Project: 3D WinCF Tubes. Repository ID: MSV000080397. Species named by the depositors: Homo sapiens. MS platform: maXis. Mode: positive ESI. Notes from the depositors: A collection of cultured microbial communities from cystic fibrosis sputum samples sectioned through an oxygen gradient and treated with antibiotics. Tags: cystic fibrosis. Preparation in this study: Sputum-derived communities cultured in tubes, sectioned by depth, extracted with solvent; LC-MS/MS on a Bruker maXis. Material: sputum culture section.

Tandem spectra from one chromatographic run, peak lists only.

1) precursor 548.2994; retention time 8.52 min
76.8995:10|97.1024:8|119.0827:100|120.0854:13|133.0615:13|135.0766:13|263.1248:32|279.1572:9|378.3677:12|409.3616:9

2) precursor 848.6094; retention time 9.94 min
184.0712:100|264.2659:31|488.4779:22|506.4919:65|507.4931:24|661.6014:28|668.5367:26|780.5458:28|781.5519:34|782.5671:20

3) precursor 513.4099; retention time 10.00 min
87.0422:14|122.0930:14|134.0835:14|167.0872:13|199.1676:11|242.1238:11|246.1491:12|256.2685:13|511.4094:11|513.4106:100

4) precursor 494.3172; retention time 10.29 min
253.0387:42|309.1010:39|365.1681:34|405.3266:100|405.3726:18|406.3288:26|433.3161:69|451.3344:25|452.3347:33|454.3251:22

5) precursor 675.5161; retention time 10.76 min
180.1768:20|195.9630:16|229.1836:16|252.2653:17|391.2413:16|632.4148:16|672.4919:30|672.5993:19|673.5059:43|675.5137:100

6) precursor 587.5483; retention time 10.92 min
111.0766:9|117.0892:10|153.0520:10|158.9611:9|316.2014:10|459.3016:11|570.3367:10|584.5685:13|585.5281:12|587.5491:100

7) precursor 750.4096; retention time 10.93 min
145.9936:16|184.0723:63|233.1643:18|279.2411:15|605.5475:24|606.5488:31|709.3818:100|710.3838:60|711.3769:59|712.3786:26

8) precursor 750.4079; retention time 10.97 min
184.0720:50|197.1307:10|298.9976:10|606.5586:18|709.3779:100|710.3830:40|711.3765:37|712.3787:13|747.4887:10|748.6185:9

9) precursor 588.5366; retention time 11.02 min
87.0402:8|162.0659:7|173.1356:7|181.9874:7|217.0635:8|221.2215:8|261.2179:8|262.2534:8|586.5924:10|588.5391:100

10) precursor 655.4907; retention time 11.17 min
95.0816:7|244.2069:8|305.2547:7|335.2928:7|339.2847:8|341.3087:9|588.5316:19|653.5742:12|653.6453:7|655.4899:100

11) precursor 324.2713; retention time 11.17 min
99.0095:19|100.0152:9|112.0200:21|126.0386:8|168.0820:8|184.0152:8|214.1159:8|225.0851:9|322.2564:8|324.2714:100

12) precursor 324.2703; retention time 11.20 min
99.0094:11|101.0333:9|112.0206:28|152.0005:11|158.0893:10|160.0876:12|170.1014:10|175.1235:9|294.2001:13|324.2699:100

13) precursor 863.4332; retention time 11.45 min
119.0833:100|120.0863:41|200.1333:22|203.1452:21|427.2472:63|428.2498:40|429.2489:43|539.2782:25|576.3090:24|863.4351:99

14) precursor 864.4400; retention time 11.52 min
91.0546:19|119.0831:52|129.0515:15|136.0844:15|165.1121:16|265.1884:17|428.2664:21|429.2576:26|635.4379:16|864.4435:100

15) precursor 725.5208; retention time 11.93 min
115.0697:14|159.1418:14|179.1753:16|261.2608:16|282.2858:15|469.2787:37|542.4830:14|543.5069:21|722.6638:29|725.5187:100

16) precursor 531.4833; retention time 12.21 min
101.0697:16|122.0668:11|135.0891:11|158.9599:10|217.0757:9|250.1765:10|327.0886:13|416.2017:9|444.3901:12|531.4841:100

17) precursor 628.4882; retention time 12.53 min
132.0975:6|157.1241:6|218.9188:6|313.2660:9|341.3001:6|389.2739:6|560.5003:100|561.4994:60|562.5127:12|594.4308:6

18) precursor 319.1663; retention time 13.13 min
174.0185:12|184.8928:10|213.1104:30|237.1111:20|261.1131:14|262.8628:11|278.1382:15|279.1412:14|317.1846:11|319.1624:100

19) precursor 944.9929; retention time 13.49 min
241.1722:73|377.2299:100|380.3946:66|480.8533:59|535.3193:62|552.7895:63|672.4045:60|820.5499:64|879.5051:60|944.9963:82
